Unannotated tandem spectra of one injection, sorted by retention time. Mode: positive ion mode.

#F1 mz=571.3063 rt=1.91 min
230.114/100  215.139/45  243.133/25  187.108/25  213.087/13  268.092/12
231.116/10  428.212/9  286.101/8  197.127/7

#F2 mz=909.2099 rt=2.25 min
288.192/100  171.112/40  175.108/26  289.193/14  86.097/13  622.028/5
118.086/4  172.115/4  176.110/3  143.118/3

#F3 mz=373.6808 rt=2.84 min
195.077/100  244.166/90  167.082/67  217.133/46  147.113/34  264.135/31
178.050/27  130.087/21  129.103/20  120.081/16

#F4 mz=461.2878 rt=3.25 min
263.140/100  360.193/63  264.143/21  169.134/20  361.195/18  197.129/15
126.056/10  98.061/8  110.071/7  195.113/7

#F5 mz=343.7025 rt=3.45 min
214.130/100  169.108/88  112.087/48  186.135/47  197.104/44  229.154/37
155.081/37  127.087/30  217.133/25  154.098/17

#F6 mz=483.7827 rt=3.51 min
215.139/100  183.149/33  211.144/29  308.196/20  391.233/11  409.243/10
294.181/10  312.191/9  86.097/9  216.143/9

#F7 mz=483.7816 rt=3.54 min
215.139/100  183.149/35  211.144/30  308.196/18  409.243/13  216.142/13
294.181/10  391.233/10  98.060/8  126.054/7

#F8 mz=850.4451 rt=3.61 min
850.446/100  257.129/80  621.338/64  230.114/50  411.202/41  201.139/39
229.135/35  593.344/26  622.342/23  349.223/23

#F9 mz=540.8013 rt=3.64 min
215.139/100  229.155/65  183.149/57  211.144/54  200.140/37  201.125/25
308.197/18  409.245/14  169.133/13  216.142/13

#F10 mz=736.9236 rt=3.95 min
213.124/100  229.154/16  214.126/13  326.206/10  211.144/9  200.139/7
116.071/7  215.137/7  217.132/6  183.149/6

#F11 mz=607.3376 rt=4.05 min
230.115/100  337.224/30  185.166/27  183.150/22  213.088/20  365.220/19
155.083/18  245.130/17  213.160/16  217.135/15

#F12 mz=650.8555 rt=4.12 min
230.115/100  201.125/45  183.151/37  173.130/35  337.225/30  365.220/24
300.193/23  213.089/20  211.145/20  155.083/17

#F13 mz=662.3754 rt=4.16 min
245.115/100  496.315/19  397.245/18  298.178/17  583.325/14  246.118/14
342.183/13  455.267/11  199.109/8  244.130/8

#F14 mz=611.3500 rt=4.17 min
245.115/100  197.129/38  296.198/27  169.135/20  342.183/18  583.325/15
455.267/13  395.267/12  246.119/12  120.081/8

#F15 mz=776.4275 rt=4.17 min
245.115/100  230.114/21  583.325/20  296.198/16  725.422/16  584.316/12
197.129/12  246.118/11  455.267/11  342.184/10

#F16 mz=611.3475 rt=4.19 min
245.114/100  197.129/38  296.196/31  169.134/21  342.180/20  583.323/14
120.080/14  455.264/14  395.264/13  246.116/11

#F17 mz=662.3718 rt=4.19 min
245.114/100  397.243/22  496.311/18  298.175/15  244.128/14  583.319/14
246.118/14  230.113/13  229.154/11  197.129/11

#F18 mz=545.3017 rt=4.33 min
229.155/100  173.128/83  201.123/69  238.097/44  383.228/42  217.133/29
136.075/28  155.082/26  286.175/24  245.128/24

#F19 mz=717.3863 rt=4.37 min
245.113/100  409.207/54  508.274/38  583.322/38  169.134/34  381.212/30
310.138/24  584.325/18  455.264/18  246.116/17

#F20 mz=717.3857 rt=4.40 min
245.113/100  409.207/51  169.133/42  381.212/40  508.274/36  583.322/34
310.139/32  229.154/27  342.179/23  455.263/23

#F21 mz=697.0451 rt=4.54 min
245.113/100  360.188/48  200.138/36  584.305/26  342.178/20  455.262/19
263.137/18  639.331/17  120.080/16  361.190/13

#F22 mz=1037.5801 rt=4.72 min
344.181/100  227.102/24  927.480/21  245.114/19  345.185/18  584.311/16
583.321/12  455.262/10  928.485/9  229.117/8

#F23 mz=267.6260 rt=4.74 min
167.060/100  185.070/66  110.072/49  140.050/30  168.065/15  213.066/10
186.075/7  195.054/7  212.083/6  141.053/5

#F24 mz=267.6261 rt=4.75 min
167.061/100  185.071/70  110.071/54  140.049/25  213.065/16  178.134/13
168.063/12  212.084/9  186.074/9  141.051/9

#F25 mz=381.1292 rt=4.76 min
381.128/100  192.140/16  185.070/12  114.066/9  110.072/9  167.059/9
236.079/9  156.069/8  155.102/8  337.162/7

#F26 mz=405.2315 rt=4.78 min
214.120/100  223.143/38  324.205/29  243.148/25  130.064/23  229.133/21
244.129/20  342.216/20  215.124/18  211.180/16

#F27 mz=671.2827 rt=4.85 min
278.091/100  252.075/86  296.102/80  425.127/44  229.154/37  268.106/29
279.093/23  253.081/17  250.097/14  443.139/14

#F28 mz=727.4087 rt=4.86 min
229.154/100  261.135/87  289.127/64  386.182/27  439.289/24  183.149/13
290.130/13  211.143/9  263.136/9  230.157/9

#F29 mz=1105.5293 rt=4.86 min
1105.524/100  344.179/20  227.102/11  215.142/10  229.154/10  584.306/9
326.207/6  1084.551/6  927.479/6  245.113/6

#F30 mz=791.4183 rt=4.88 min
229.154/100  353.134/76  325.140/62  183.148/37  439.292/20  230.157/15
563.265/15  326.144/14  354.141/14  450.187/13

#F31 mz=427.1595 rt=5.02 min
266.127/100  213.068/35  185.070/33  248.117/31  267.128/29  129.101/26
133.065/26  195.054/22  120.079/20  249.110/19

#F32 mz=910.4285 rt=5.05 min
910.426/100  229.155/16  798.335/14  245.113/13  244.131/12  230.111/11
797.351/9  211.142/8  116.070/8  229.116/7

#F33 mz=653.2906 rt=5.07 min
324.097/100  296.102/69  217.117/47  437.181/18  325.099/16  297.106/15
229.154/10  326.207/9  244.127/8  227.103/7

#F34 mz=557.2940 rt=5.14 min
280.142/100  263.137/95  360.190/49  281.146/38  308.137/26  129.102/25
295.163/22  282.149/20  309.142/17  156.074/14

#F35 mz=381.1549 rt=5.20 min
105.033/100  231.124/36  381.151/18  146.035/16  186.102/14  106.039/9
110.070/6  240.131/6  226.118/6  289.066/5

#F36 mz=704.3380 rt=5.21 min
351.145/100  211.143/74  183.149/61  379.139/59  229.153/46  352.145/37
284.066/31  184.151/29  326.206/24  116.069/22

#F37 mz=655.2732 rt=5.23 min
655.273/100  244.129/7  229.151/6  596.254/5  129.100/5  116.072/4
366.167/3  597.275/3  254.155/3  227.109/3

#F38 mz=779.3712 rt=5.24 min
308.139/100  280.143/60  309.142/20  472.239/13  281.147/12  226.119/11
355.159/6  473.239/5  310.143/4  185.071/3

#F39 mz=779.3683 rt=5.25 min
308.139/100  280.144/65  472.240/18  309.141/18  281.148/14  226.118/10
355.162/7  473.242/4  310.144/3  198.125/3

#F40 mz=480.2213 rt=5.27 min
266.127/100  238.097/36  266.090/21  195.056/15  111.075/14  116.072/13
185.070/10  213.067/10  136.073/9  231.125/9

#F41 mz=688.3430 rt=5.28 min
335.148/100  211.143/62  363.141/58  183.149/52  326.204/23  460.198/16
336.150/14  177.032/14  116.071/14  268.069/13

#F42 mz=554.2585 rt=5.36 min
296.102/100  324.096/67  325.103/18  213.065/18  297.105/15  212.081/11
195.054/9  280.144/9  167.060/8  185.072/7

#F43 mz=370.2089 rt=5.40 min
306.122/100  324.134/83  273.133/74  195.054/60  185.070/52  236.080/49
167.059/45  278.126/44  211.050/43  188.043/40

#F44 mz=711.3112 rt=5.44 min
308.102/100  336.096/38  229.154/37  309.105/22  483.172/11  230.157/8
337.096/8  263.143/7  358.163/7  308.157/7

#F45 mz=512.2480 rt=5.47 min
280.143/100  308.138/20  281.148/19  212.082/14  309.140/11  213.066/6
185.070/6  167.059/5  195.054/4  266.125/4

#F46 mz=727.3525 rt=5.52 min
374.159/100  211.143/56  402.154/47  183.149/45  375.162/31  326.206/23
403.157/12  307.080/11  116.071/9  499.208/9

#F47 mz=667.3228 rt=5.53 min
292.107/100  264.112/90  293.111/22  265.115/22  195.055/7  622.031/6
229.157/5  264.162/5  185.070/4  129.103/3

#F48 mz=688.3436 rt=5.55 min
335.149/100  211.144/68  183.149/61  363.144/57  326.206/23  268.072/22
460.194/18  336.151/17  364.146/15  250.061/11

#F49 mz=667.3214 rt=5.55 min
264.113/100  292.107/98  293.110/19  265.116/17  195.056/4  213.064/4
185.070/4  294.115/3  622.024/3  266.120/2

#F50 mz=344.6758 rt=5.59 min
335.148/100  268.071/59  105.034/54  250.061/32  336.151/26  116.070/25
267.087/10  117.074/9  269.073/9  194.117/6

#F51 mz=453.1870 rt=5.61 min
453.184/100  110.071/32  335.150/16  107.085/14  229.152/14  183.149/14
112.087/13  129.102/12  133.063/11  136.987/11

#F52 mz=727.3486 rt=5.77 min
374.160/100  183.148/74  211.144/66  402.155/56  326.207/36  229.155/28
375.162/27  261.130/24  252.074/23  514.273/21

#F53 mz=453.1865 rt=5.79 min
453.186/100  451.151/21  110.073/15  410.187/13  129.102/13  280.263/13
102.053/11  229.149/11  338.086/11  315.685/10

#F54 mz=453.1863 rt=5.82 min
453.186/100  451.156/23  215.139/12  130.046/9  196.210/9  128.053/9
185.069/9  269.099/8  281.264/8  268.102/8

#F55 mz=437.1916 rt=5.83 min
437.193/100  303.119/38  304.126/12  259.092/11  238.090/11  342.839/10
277.139/10  191.014/10  189.096/10  360.167/10

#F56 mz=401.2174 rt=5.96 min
335.150/100  115.960/76  268.070/34  168.067/24  283.973/23  363.141/23
151.985/22  397.972/21  269.078/21  110.069/20

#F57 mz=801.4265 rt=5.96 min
229.154/100  363.144/48  335.149/41  268.072/33  460.195/24  187.062/20
211.146/20  342.236/19  437.183/18  336.156/18

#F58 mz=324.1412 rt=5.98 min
167.060/100  185.071/88  280.144/67  213.065/27  195.055/12  262.132/10
186.072/9  212.081/7  281.146/7  224.082/7

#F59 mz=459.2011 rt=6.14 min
266.128/100  185.069/52  213.065/29  195.055/28  167.061/20  267.133/14
303.082/13  129.103/12  197.134/12  249.126/11

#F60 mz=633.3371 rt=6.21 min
280.143/100  308.139/67  281.145/24  309.141/16  183.150/16  211.143/12
326.206/9  213.065/9  229.154/7  129.103/5

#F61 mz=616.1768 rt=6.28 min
616.173/100  557.168/30  558.160/18  614.172/15  285.170/11  540.002/11
241.158/10  338.028/10  465.230/10  109.098/10

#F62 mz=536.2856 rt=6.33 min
280.144/100  281.148/22  308.140/16  185.071/8  212.082/6  167.057/6
195.057/6  213.068/6  282.157/4  441.284/4

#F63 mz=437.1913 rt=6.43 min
437.193/100  266.134/20  211.150/20  110.068/16  418.328/15  229.153/15
129.103/14  313.169/14  133.072/14  178.058/14

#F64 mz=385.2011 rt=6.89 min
313.180/100  144.991/32  263.194/19  385.201/15  314.183/14  253.218/14
312.178/13  129.110/13  105.073/13  325.221/11

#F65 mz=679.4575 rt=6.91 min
679.460/100  365.128/6  343.230/4  407.179/4  247.139/3  268.184/3
373.745/3  320.240/3  317.139/3  365.907/3

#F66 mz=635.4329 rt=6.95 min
635.431/100  365.135/18  333.246/5  326.240/4  89.059/4  567.302/4
313.123/4  142.946/4  550.802/4  129.107/4

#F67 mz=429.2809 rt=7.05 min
429.281/100  371.274/15  372.277/3  114.091/2  131.084/2  175.105/2
329.218/2  233.123/2  427.298/2  132.985/2

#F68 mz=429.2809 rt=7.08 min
429.282/100  371.268/16  107.965/12  233.074/12  267.182/12  315.198/11
253.875/11  427.301/11  159.071/10  164.048/10

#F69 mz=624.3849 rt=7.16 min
622.029/100  540.005/13  477.987/5  558.014/4  393.970/4  455.984/3
475.991/3  541.006/2  413.976/2

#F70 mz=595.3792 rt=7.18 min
595.380/100  385.176/6  321.230/5  293.232/5  291.226/4  315.191/3
157.134/3  238.080/3  324.265/3  127.098/3

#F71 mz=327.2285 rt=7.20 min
327.227/100  143.088/13  325.216/12  268.122/11  256.141/10  84.079/9
95.085/9  227.107/9  140.080/9  149.123/9

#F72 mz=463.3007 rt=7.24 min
463.302/100  156.078/12  86.096/10  111.042/7  377.957/6  319.224/6
214.995/5  118.070/5  195.124/5  354.059/5

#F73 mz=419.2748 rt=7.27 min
419.276/100  144.067/15  150.054/14  120.079/11  164.935/9  336.170/9
107.089/9  142.060/9  195.124/9  183.147/8

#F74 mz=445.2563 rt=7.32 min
197.081/100  171.081/15  195.101/15  135.120/15  221.083/14  235.096/14
155.068/13  181.085/13  198.085/12  219.101/12

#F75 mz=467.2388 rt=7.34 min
467.240/100  166.096/14  84.050/12  184.117/11  165.132/9  133.099/9
193.105/9  195.102/9  197.100/9  119.051/8

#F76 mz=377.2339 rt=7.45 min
119.016/100  105.000/57  121.023/18  87.042/15  106.006/14  191.038/13
343.228/11  195.082/11  215.111/10  251.218/10

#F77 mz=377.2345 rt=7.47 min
119.016/100  105.001/47  119.036/11  319.238/9  88.057/9  140.992/8
87.049/8  162.991/8  306.887/8  337.195/8

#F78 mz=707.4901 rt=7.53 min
707.489/100  563.505/11  327.226/7  321.237/5  343.217/5  505.300/4
123.117/4  119.087/4  368.812/4  276.817/4

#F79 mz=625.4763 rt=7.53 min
622.028/100  623.031/47  540.004/14  327.229/8  477.987/7  541.007/6
475.990/5  558.016/5  455.988/5  393.969/4

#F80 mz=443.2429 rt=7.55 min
443.241/100  181.105/11  327.240/10  199.151/10  275.053/9  121.105/8
304.818/8  142.953/8  161.133/8  341.229/8

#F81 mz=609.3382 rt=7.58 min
609.338/100  327.228/19  328.231/8  467.376/4  173.116/4  109.098/3
303.236/3  321.239/3  306.246/3  322.242/3

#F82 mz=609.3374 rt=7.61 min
609.338/100  327.226/32  328.229/30  607.323/17  321.233/16  197.994/11
497.072/10  109.101/10  307.219/10  211.150/10

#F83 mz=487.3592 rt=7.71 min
487.357/100  108.093/7  444.199/7  291.105/7  279.213/7  303.220/7
213.078/6  120.048/6  190.018/6  116.065/6

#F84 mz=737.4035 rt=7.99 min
391.188/100  369.206/30  392.191/26  390.296/16  393.185/8  370.211/5
391.297/3  371.201/2

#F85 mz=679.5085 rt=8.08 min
351.249/100  352.253/16  305.244/11  353.264/5  349.270/2  677.479/2

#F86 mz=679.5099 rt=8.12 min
351.249/100  352.252/23  353.258/13  349.269/11  305.245/10  306.249/7
349.232/6  350.267/6  327.230/5  537.488/4

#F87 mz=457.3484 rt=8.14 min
457.347/100  454.861/8  127.092/7  399.252/7  233.165/6  133.972/6
403.321/6  158.005/6  112.129/6  162.996/6

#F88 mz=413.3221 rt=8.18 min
413.323/100  91.059/14  82.953/13  130.085/12  203.115/11  319.174/10
168.168/9  197.128/9  335.117/9  131.091/8

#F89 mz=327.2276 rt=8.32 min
327.230/100  313.190/13  325.211/10  96.096/10  109.102/10  107.085/9
116.070/9  283.343/9  124.082/9  81.031/9

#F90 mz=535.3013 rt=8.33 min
535.302/100  497.278/19  307.106/13  363.169/11  533.383/8  197.131/8
327.230/7  229.158/7  325.132/7  520.293/7

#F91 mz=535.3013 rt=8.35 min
535.302/100  363.168/11  497.272/10  211.140/10  364.185/9  498.287/8
285.133/7  302.753/6  138.055/6  279.153/5

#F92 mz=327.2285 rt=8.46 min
327.229/100  325.214/14  81.070/12  209.113/11  207.151/10  96.088/9
238.882/9  284.874/9  242.137/9  223.081/8

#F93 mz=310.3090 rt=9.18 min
310.306/100  155.095/9  107.083/9  143.126/9  271.157/8  183.063/8
126.094/8  218.873/8  295.229/8  102.096/8

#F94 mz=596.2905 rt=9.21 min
596.289/100  299.057/8  313.334/6  497.278/6  355.062/5  266.992/5
197.083/5  579.538/5  177.088/5  558.022/5

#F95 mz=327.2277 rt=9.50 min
327.228/100  284.295/14  325.213/12  87.100/10  160.113/9  230.148/9
126.056/9  153.131/9  285.286/9  159.088/8

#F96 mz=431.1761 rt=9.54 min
431.176/100  415.147/18  416.160/13  228.994/13  429.401/12  137.133/11
147.118/11  352.190/9  125.098/9  240.069/9

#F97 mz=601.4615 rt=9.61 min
601.462/100  327.233/2  558.019/2  114.093/2  124.088/2  133.084/2
556.122/2  488.893/2  162.053/2  225.036/2

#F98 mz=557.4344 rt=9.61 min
557.436/100  235.160/2  170.098/2  555.640/2  532.129/2  389.807/1
329.262/1  545.737/1  446.354/1  292.126/1

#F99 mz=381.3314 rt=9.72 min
381.334/100  107.087/16  338.346/16  121.104/14  95.086/14  81.072/14
97.112/13  304.304/13  109.100/13  338.188/13

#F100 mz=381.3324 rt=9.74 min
381.331/100  321.310/16  338.339/13  140.037/11  205.150/11  210.114/11
125.100/10  216.056/10  138.078/10  247.236/10

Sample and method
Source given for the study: environmental samples
Acquired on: maXis
Preparation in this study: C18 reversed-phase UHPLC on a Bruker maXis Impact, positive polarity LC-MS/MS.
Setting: cave
Material: bacterial isolate
Dataset: Cave Bacteria Metabolic Profiling
Accession: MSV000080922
